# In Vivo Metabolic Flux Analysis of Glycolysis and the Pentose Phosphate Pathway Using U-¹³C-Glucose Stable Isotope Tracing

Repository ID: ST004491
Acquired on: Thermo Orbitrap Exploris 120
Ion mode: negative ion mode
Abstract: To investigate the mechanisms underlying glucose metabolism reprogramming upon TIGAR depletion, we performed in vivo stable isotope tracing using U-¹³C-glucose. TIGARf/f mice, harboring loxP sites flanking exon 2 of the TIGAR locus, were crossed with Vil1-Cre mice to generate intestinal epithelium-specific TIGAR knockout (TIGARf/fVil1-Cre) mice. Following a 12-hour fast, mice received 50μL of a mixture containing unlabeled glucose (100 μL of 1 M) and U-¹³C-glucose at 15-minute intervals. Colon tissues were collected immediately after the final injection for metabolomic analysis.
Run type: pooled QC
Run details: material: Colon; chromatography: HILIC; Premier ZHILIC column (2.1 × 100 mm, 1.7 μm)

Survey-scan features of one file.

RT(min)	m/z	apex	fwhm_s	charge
1.41	136.0283	9.9e5	4	-
1.42	232.9621	5.7e5	3	-
1.42	464.0255	4.8e5	2	-
1.42	235.9566	1.5e6	3	1
1.43	326.9895	1.9e6	3	1
1.43	309.0257	1.2e6	3	1
1.43	486.0076	6.3e5	3	-
1.43	792.0225	2.9e5	2	1
1.43	92.0254	1.7e6	1	-
1.43	571.2890	1.2e6	7	-
1.43	252.9676	6.3e5	4	-
1.43	229.1558	5.6e5	2	-
1.43	597.3048	5.3e5	20	1
1.43	656.9818	3.8e5	2	1
1.43	463.0280	3.2e5	2	-
1.43	501.9817	3.1e5	3	-
1.43	364.9453	2.8e5	3	-
1.43	423.9665	2.7e5	2	2
1.44	194.9059	1.4e6	4	-
1.44	121.0295	1.0e6	1	-
1.44	325.1844	4.4e5	7	1
1.44	600.3237	3.8e5	25	1
1.44	311.1688	3.5e5	6	-
1.44	369.0378	3.1e5	4	-
1.44	265.1480	2.1e6	8	1
1.44	293.1800	5.7e5	8	1
1.44	192.0667	5.3e5	3	-
1.44	365.9431	4.0e5	3	-
1.45	251.9700	1.9e6	5	1
1.45	181.0507	1.5e6	3	1
1.45	114.9341	1.5e6	6	-
1.45	250.9722	1.4e6	4	1
1.45	183.0663	7.1e5	6	1
1.45	339.2000	5.1e5	4	1
1.45	89.0244	4.8e5	2	-
1.45	405.2682	4.3e5	5	-
1.45	115.0037	3.7e5	3	-
1.45	572.2921	3.5e5	7	-
1.45	91.0553	3.0e5	2	-
1.45	409.9903	2.7e5	3	-
1.45	112.0517	1.2e6	4	1
1.46	168.9895	9.0e5	2	-
1.46	142.0511	2.7e5	2	-
1.46	112.0405	1.7e6	1	1
1.46	154.9475	6.5e5	5	-
1.46	172.9580	3.8e5	6	-
1.47	238.0490	6.3e5	3	-
1.47	251.0788	4.7e5	4	1
1.47	128.0355	3.8e5	3	-
1.47	288.8989	2.7e5	7	-
1.49	126.9051	3.3e5	6	-
1.50	271.9406	5.5e5	7	-
1.50	112.0405	5.1e5	1	-
1.51	229.9300	5.4e5	6	-
1.51	191.9839	4.0e5	4	1
1.51	211.9194	3.2e5	7	-
1.52	134.8947	5.7e5	7	-
1.52	158.9391	1.1e6	3	-
1.53	245.0779	5.9e5	3	1
1.54	168.9894	7.8e5	1	-
1.54	141.0170	5.3e5	7	-
1.54	160.9356	2.8e5	5	-
1.54	131.0714	9.7e5	3	1
1.57	146.9660	7.4e5	1	-
1.57	217.8781	4.8e5	1	-
1.58	171.8853	9.1e5	2	-
1.58	161.9136	6.0e5	4	-
1.58	216.8803	3.2e5	4	-
1.58	106.9185	1.8e6	1	-
1.58	197.9064	1.4e6	2	1
1.58	249.8920	8.9e5	2	-
1.58	168.9894	8.6e5	2	-
1.58	209.9491	5.3e5	2	1
1.58	235.8439	3.8e5	3	-
1.59	225.9266	1.8e6	2	-
1.59	240.9249	5.7e5	3	-
1.59	247.8985	5.2e5	2	-
1.59	203.0866	4.1e5	2	-
1.59	202.0788	9.6e5	2	1
1.59	241.9227	5.5e5	3	-
1.60	73.0295	3.1e5	3	-
1.60	106.9185	1.4e6	1	-
1.60	173.8824	3.1e5	4	-
1.61	191.9838	4.2e5	4	-
1.61	335.9758	3.2e5	2	-
1.61	146.9660	8.6e5	3	-
1.61	334.9780	4.4e5	2	1
1.62	254.0154	1.4e6	4	1
1.62	236.0048	6.2e5	4	1
1.62	134.8947	4.0e5	11	-
1.63	153.0669	2.7e5	1	1
1.63	99.0087	1.1e6	1	-
1.64	290.9451	1.1e6	7	-
1.64	191.9838	4.4e5	2	-
1.64	153.0670	3.3e5	2	1
1.64	330.0269	3.1e5	3	1
1.64	173.0091	1.7e6	11	-
1.64	112.9876	5.0e5	2	1
1.64	191.0197	3.6e5	12	-
1.64	149.9867	3.4e5	2	-
1.64	114.9341	3.3e5	15	-
1.65	99.0088	1.2e6	4	-
1.65	111.0088	4.9e5	3	-
1.65	126.9050	2.9e5	14	-
1.65	226.9964	1.6e6	12	1
1.65	142.9986	1.0e6	12	-
1.66	129.0194	9.6e5	8	1
1.66	289.9479	3.2e5	10	-
1.66	73.0295	3.0e5	7	-
1.66	141.0169	5.5e5	5	1
1.67	112.9856	3.3e5	2	-
1.67	87.0087	3.3e5	2	-
1.68	111.0088	4.5e5	2	1
1.68	100.0040	3.6e5	5	-
1.68	72.9931	7.5e5	5	-
1.69	89.0244	5.4e5	5	1
1.70	71.0138	4.4e5	15	-
1.70	190.0543	2.7e5	3	1
1.70	216.9447	2.7e5	3	-
1.70	288.9294	4.6e5	3	-
1.70	111.0088	4.0e5	8	-
1.70	198.9340	3.1e5	2	-
1.72	158.9391	1.2e6	8	-
1.72	141.0169	6.1e5	5	-
1.72	112.9876	3.3e5	6	-
1.73	191.9838	5.5e5	6	-
1.74	256.0286	8.6e5	3	1
1.75	191.9838	6.0e5	1	-
1.76	129.0193	5.7e5	1	-
1.76	211.9193	3.0e5	13	-
1.76	271.9404	5.0e5	13	-
1.77	141.0169	7.2e5	3	-
1.78	194.9058	8.5e5	11	-
1.78	129.0193	5.4e5	1	-
1.78	112.9880	2.8e5	3	-
1.78	158.9391	1.3e6	3	-
1.78	263.0231	3.0e5	3	1
1.79	117.9287	8.0e5	13	-
1.79	141.0169	6.3e5	5	-
1.79	229.9298	5.1e5	14	-
1.80	136.0074	2.4e6	1	-
1.80	217.0030	2.2e6	12	-
1.80	158.9391	1.2e6	1	-
1.80	191.9838	6.6e5	4	1
1.81	180.0336	1.6e6	2	1
1.81	80.9652	8.5e5	1	-
1.81	218.9583	3.5e5	15	-
1.81	85.0043	4.3e5	11	-
1.81	176.0387	2.9e5	2	-
1.82	87.0451	5.7e5	4	-
1.82	191.9838	5.8e5	4	-
1.82	279.9570	4.4e5	2	1
1.83	108.0203	1.0e6	1	-
1.83	349.0257	6.2e5	2	-
1.83	278.9591	4.1e5	2	-
1.83	419.9379	3.5e5	2	-
1.83	89.0244	4.9e5	5	-
1.83	79.9572	4.7e5	3	-
1.84	80.9652	1.8e6	2	-
1.84	337.0337	4.6e5	3	1
1.85	315.0518	4.3e5	2	1
1.85	203.0866	3.5e5	4	-
1.85	158.9391	1.2e6	3	1
1.85	152.0232	6.4e5	1	1
1.85	99.0088	5.5e5	3	-
1.85	524.0024	3.4e5	2	1
1.86	202.0788	7.0e5	5	-
1.86	251.9515	7.0e5	3	1
1.86	512.0104	6.2e5	2	1
1.86	89.0244	5.5e5	1	-
1.86	248.9569	3.9e5	3	-
1.86	267.9648	3.7e5	4	-
1.86	108.0203	2.5e6	3	1
1.86	103.0037	9.8e5	3	1
1.86	419.9981	9.4e5	3	1
1.86	419.0004	5.1e5	3	-
1.86	75.0088	3.6e5	2	-
1.86	309.0154	2.7e5	4	1
1.86	327.9860	8.7e5	4	1
1.86	152.0232	6.2e5	2	-
1.86	341.0154	3.8e5	2	1
1.87	325.0415	9.2e5	3	1
1.87	326.9881	5.7e5	4	1
1.88	158.9391	1.3e6	2	-
1.89	249.0075	6.9e5	3	-
1.90	163.0612	5.1e5	2	-
1.90	271.9404	3.0e5	4	-
1.90	229.9298	2.8e5	4	-
1.91	194.9058	8.4e5	6	-
1.91	141.0169	6.0e5	10	1
1.91	186.1136	2.7e5	2	1
1.91	129.0193	4.5e5	2	-
1.91	175.9525	2.8e5	2	-
1.91	89.0244	1.5e6	5	1
1.91	117.0557	9.2e5	3	1
1.91	99.0088	6.6e5	2	-
1.91	191.9838	5.6e5	8	1
1.91	163.0612	5.4e5	2	1
1.91	127.0401	4.4e5	4	1
1.92	71.0138	1.1e6	2	-
